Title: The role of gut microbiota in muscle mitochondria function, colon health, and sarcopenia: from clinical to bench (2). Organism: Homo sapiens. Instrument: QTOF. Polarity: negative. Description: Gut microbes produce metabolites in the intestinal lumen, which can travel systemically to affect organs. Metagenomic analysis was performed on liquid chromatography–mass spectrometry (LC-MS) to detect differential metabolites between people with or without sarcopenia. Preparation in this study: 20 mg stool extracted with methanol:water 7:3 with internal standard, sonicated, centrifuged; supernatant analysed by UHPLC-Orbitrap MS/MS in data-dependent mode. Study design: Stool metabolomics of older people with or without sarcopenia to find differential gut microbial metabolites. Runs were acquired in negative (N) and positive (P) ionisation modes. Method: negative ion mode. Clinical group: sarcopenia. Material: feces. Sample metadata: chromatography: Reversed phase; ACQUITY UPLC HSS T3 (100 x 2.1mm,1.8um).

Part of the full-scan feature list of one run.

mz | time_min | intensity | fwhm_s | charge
663.221 | 2.94 | 3.7e2 | 2 | -
97.960 | 2.94 | 3.2e2 | 8 | -
210.900 | 2.94 | 2.7e2 | 6 | -
162.056 | 2.95 | 1.4e3 | 3 | -
160.040 | 2.95 | 1.1e3 | 3 | -
251.030 | 2.95 | 6.5e2 | 2 | -
344.182 | 2.95 | 4.9e2 | 3 | -
119.948 | 2.96 | 2.8e2 | 4 | -
955.969 | 2.97 | 2.9e2 | 5 | -
256.822 | 2.97 | 2.7e2 | 4 | -
119.018 | 2.98 | 9.2e2 | 3 | -
261.088 | 2.98 | 4.5e2 | 2 | -
124.891 | 2.98 | 2.9e2 | 5 | -
172.098 | 2.98 | 6.5e2 | 2 | -
279.859 | 2.98 | 5.8e2 | 3 | -
281.856 | 2.98 | 4.6e2 | 2 | -
265.075 | 2.99 | 5.9e2 | 2 | -
243.171 | 3.00 | 8.8e2 | 3 | -
245.896 | 3.00 | 3.0e2 | 3 | -
172.991 | 3.01 | 1.2e3 | 5 | -
325.958 | 3.03 | 5.5e2 | 2 | -
268.060 | 3.03 | 1.1e3 | 3 | -
251.095 | 3.03 | 1.1e3 | 3 | -
93.035 | 3.03 | 1.0e3 | 4 | -
303.031 | 3.03 | 9.4e2 | 3 | -
347.918 | 3.03 | 7.9e2 | 4 | -
137.025 | 3.03 | 7.5e2 | 3 | -
241.041 | 3.03 | 6.7e2 | 3 | -
395.134 | 3.03 | 6.6e2 | 6 | -
389.152 | 3.03 | 6.2e2 | 2 | -
367.170 | 3.03 | 5.4e2 | 2 | -
327.954 | 3.03 | 4.1e2 | 2 | -
370.942 | 3.03 | 3.6e2 | 2 | -
203.093 | 3.03 | 3.6e2 | 2 | -
344.045 | 3.03 | 3.3e2 | 3 | -
182.076 | 3.04 | 1.8e3 | 3 | -
82.071 | 3.04 | 5.2e2 | 3 | -
403.934 | 3.04 | 4.2e2 | 2 | -
341.071 | 3.04 | 4.1e2 | 2 | -
344.182 | 3.05 | 7.6e2 | 4 | -
180.831 | 3.06 | 2.6e2 | 3 | -
116.050 | 3.07 | 3.4e2 | 2 | -
363.119 | 3.07 | 3.0e2 | 2 | -
223.843 | 3.08 | 6.1e2 | 5 | -
159.066 | 3.08 | 1.8e3 | 3 | -
245.035 | 3.08 | 7.5e2 | 3 | -
185.108 | 3.08 | 4.9e2 | 2 | -
169.049 | 3.08 | 4.6e2 | 2 | -
248.009 | 3.08 | 4.4e2 | 2 | -
209.046 | 3.08 | 4.2e2 | 3 | -
243.124 | 3.08 | 4.1e2 | 8 | -
119.947 | 3.09 | 3.2e2 | 4 | -
514.892 | 3.10 | 2.9e2 | 2 | -
217.850 | 3.10 | 2.7e2 | 4 | -
277.155 | 3.11 | 4.9e2 | 3 | -
151.040 | 3.12 | 1.2e3 | 3 | -
313.878 | 3.12 | 6.8e2 | 2 | -
328.224 | 3.12 | 6.1e2 | 5 | -
311.881 | 3.12 | 6.1e2 | 3 | -
107.051 | 3.12 | 5.8e2 | 2 | -
109.030 | 3.12 | 4.0e2 | 4 | -
397.185 | 3.13 | 7.7e2 | 3 | -
245.895 | 3.13 | 4.1e2 | 11 | -
426.154 | 3.14 | 4.7e2 | 2 | -
375.130 | 3.17 | 1.7e3 | 3 | -
411.107 | 3.17 | 1.6e3 | 3 | 1
255.088 | 3.17 | 1.4e3 | 3 | -
438.126 | 3.17 | 1.4e3 | 3 | -
357.214 | 3.17 | 4.6e2 | 2 | -
435.151 | 3.17 | 4.4e2 | 2 | -
165.020 | 3.18 | 5.3e2 | 12 | -
983.991 | 3.18 | 2.7e2 | 5 | -
250.109 | 3.18 | 1.1e3 | 3 | -
283.081 | 3.18 | 6.4e2 | 3 | -
189.858 | 3.18 | 4.8e2 | 98 | -
516.211 | 3.18 | 3.6e2 | 2 | -
220.061 | 3.20 | 5.3e2 | 6 | -
287.104 | 3.21 | 4.9e2 | 3 | -
371.229 | 3.21 | 4.4e2 | 5 | -
300.192 | 3.22 | 4.1e2 | 3 | -
184.883 | 3.22 | 4.0e2 | 12 | -
78.959 | 3.22 | 3.8e2 | 16 | -
172.098 | 3.23 | 7.7e2 | 4 | -
217.854 | 3.23 | 3.5e2 | 4 | -
254.103 | 3.23 | 3.3e2 | 2 | -
231.069 | 3.24 | 1.4e3 | 3 | -
410.034 | 3.24 | 1.4e3 | 3 | -
343.129 | 3.24 | 4.3e2 | 2 | -
129.056 | 3.24 | 3.3e2 | 7 | -
412.032 | 3.25 | 8.1e2 | 3 | -
295.130 | 3.25 | 4.5e2 | 2 | -
333.134 | 3.26 | 6.4e2 | 2 | -
363.941 | 3.26 | 3.3e2 | 5 | -
184.880 | 3.26 | 3.3e2 | 5 | -
305.069 | 3.27 | 9.8e2 | 3 | -
357.214 | 3.27 | 6.5e2 | 4 | -
371.229 | 3.27 | 5.6e2 | 4 | -
203.092 | 3.27 | 4.6e2 | 3 | -
955.968 | 3.27 | 2.8e2 | 12 | -
1036.991 | 3.27 | 2.7e2 | 6 | -
268.953 | 3.27 | 2.4e2 | 6 | -
330.203 | 3.28 | 6.8e2 | 4 | -
243.081 | 3.28 | 2.7e2 | 2 | -
215.092 | 3.29 | 3.9e2 | 9 | -
291.988 | 3.29 | 3.5e2 | 16 | -
300.192 | 3.32 | 9.7e2 | 3 | -
243.896 | 3.32 | 4.8e2 | 10 | -
113.989 | 3.32 | 2.8e2 | 2 | -
137.024 | 3.33 | 7.7e2 | 3 | -
108.046 | 3.33 | 5.8e2 | 2 | -
287.925 | 3.33 | 3.5e2 | 2 | -
159.066 | 3.34 | 1.1e3 | 3 | -
233.085 | 3.34 | 6.8e2 | 3 | -
314.208 | 3.34 | 6.6e2 | 3 | -
227.129 | 3.34 | 4.7e2 | 2 | -
93.035 | 3.35 | 8.5e2 | 4 | -
254.948 | 3.35 | 2.7e2 | 3 | -
311.881 | 3.36 | 1.7e3 | 3 | -
313.878 | 3.36 | 1.4e3 | 3 | -
121.030 | 3.36 | 1.1e3 | 4 | -
139.040 | 3.36 | 1.0e3 | 3 | -
315.875 | 3.36 | 4.4e2 | 2 | -
152.036 | 3.37 | 1.0e3 | 3 | -
187.098 | 3.37 | 2.9e2 | 3 | -
185.082 | 3.37 | 2.6e2 | 2 | -
377.134 | 3.37 | 1.1e3 | 3 | -
277.155 | 3.37 | 5.0e2 | 4 | -
184.885 | 3.37 | 3.8e2 | 6 | -
269.913 | 3.37 | 3.5e2 | 18 | -
221.045 | 3.38 | 6.7e2 | 2 | -
199.097 | 3.38 | 6.0e2 | 47 | -
517.286 | 3.38 | 5.7e2 | 2 | -
203.129 | 3.38 | 4.9e2 | 3 | -
330.203 | 3.38 | 3.8e2 | 4 | -
119.947 | 3.38 | 3.6e2 | 11 | -
327.071 | 3.39 | 1.5e3 | 3 | -
143.071 | 3.39 | 1.3e3 | 56 | -
88.041 | 3.40 | 8.2e2 | 3 | -
299.149 | 3.40 | 8.2e2 | 3 | -
358.198 | 3.40 | 4.1e2 | 3 | -
201.025 | 3.40 | 3.3e2 | 8 | -
955.969 | 3.40 | 2.6e2 | 3 | -
173.082 | 3.41 | 3.5e2 | 12 | -
585.323 | 3.41 | 3.2e2 | 3 | -
372.213 | 3.42 | 1.6e3 | 4 | -
300.193 | 3.42 | 7.8e2 | 3 | -
239.059 | 3.42 | 4.6e2 | 2 | -
217.851 | 3.42 | 3.8e2 | 8 | -
85.066 | 3.43 | 6.3e2 | 3 | -
342.240 | 3.43 | 3.7e2 | 13 | -
331.119 | 3.44 | 8.5e2 | 3 | -
207.077 | 3.44 | 7.1e2 | 3 | -
983.990 | 3.44 | 2.9e2 | 7 | -
589.212 | 3.45 | 1.5e3 | 3 | 1
553.236 | 3.45 | 6.5e2 | 2 | -
182.083 | 3.45 | 5.9e2 | 2 | -
267.087 | 3.45 | 4.4e2 | 2 | -
87.045 | 3.46 | 3.2e2 | 6 | -
393.893 | 3.46 | 3.1e2 | 12 | -
181.839 | 3.46 | 2.9e2 | 4 | -
627.173 | 3.47 | 8.6e2 | 4 | -
313.084 | 3.47 | 6.0e2 | 3 | -
427.165 | 3.47 | 3.8e2 | 6 | -
185.082 | 3.47 | 3.4e2 | 3 | -
247.118 | 3.48 | 4.9e2 | 4 | -
119.037 | 3.48 | 4.5e2 | 28 | -
157.863 | 3.48 | 3.2e2 | 3 | -
323.902 | 3.49 | 2.8e2 | 5 | -
544.243 | 3.50 | 1.4e3 | 3 | 1
373.176 | 3.50 | 1.0e3 | 3 | -
561.311 | 3.51 | 7.7e2 | 2 | -
832.914 | 3.51 | 4.4e2 | 3 | 2
369.886 | 3.51 | 2.6e2 | 4 | -
144.045 | 3.52 | 1.5e3 | 3 | -
352.888 | 3.52 | 4.5e2 | 2 | -
116.050 | 3.52 | 4.0e2 | 2 | -
128.051 | 3.52 | 3.3e2 | 2 | -
232.059 | 3.53 | 1.2e3 | 6 | -
131.038 | 3.53 | 9.1e2 | 2 | -
165.056 | 3.53 | 6.7e2 | 11 | -
127.077 | 3.53 | 5.0e2 | 9 | -
201.113 | 3.55 | 6.7e2 | 41 | -
229.108 | 3.55 | 5.0e2 | 3 | -
171.066 | 3.55 | 4.0e2 | 7 | -
175.098 | 3.55 | 3.8e2 | 3 | -
209.046 | 3.56 | 1.8e3 | 10 | -
206.082 | 3.56 | 1.4e3 | 3 | -
215.093 | 3.56 | 5.9e2 | 5 | -
222.833 | 3.56 | 4.1e2 | 3 | -
97.960 | 3.56 | 2.7e2 | 4 | -
285.929 | 3.57 | 1.2e3 | 16 | -
321.905 | 3.57 | 7.0e2 | 5 | -
195.933 | 3.57 | 6.2e2 | 99 | -
319.908 | 3.57 | 5.7e2 | 2 | -
645.332 | 3.57 | 4.8e2 | 2 | -
381.115 | 3.57 | 4.7e2 | 2 | -
283.931 | 3.57 | 4.3e2 | 3 | -
141.056 | 3.57 | 3.4e2 | 2 | -
287.925 | 3.58 | 7.7e2 | 18 | -
323.902 | 3.58 | 6.1e2 | 8 | -
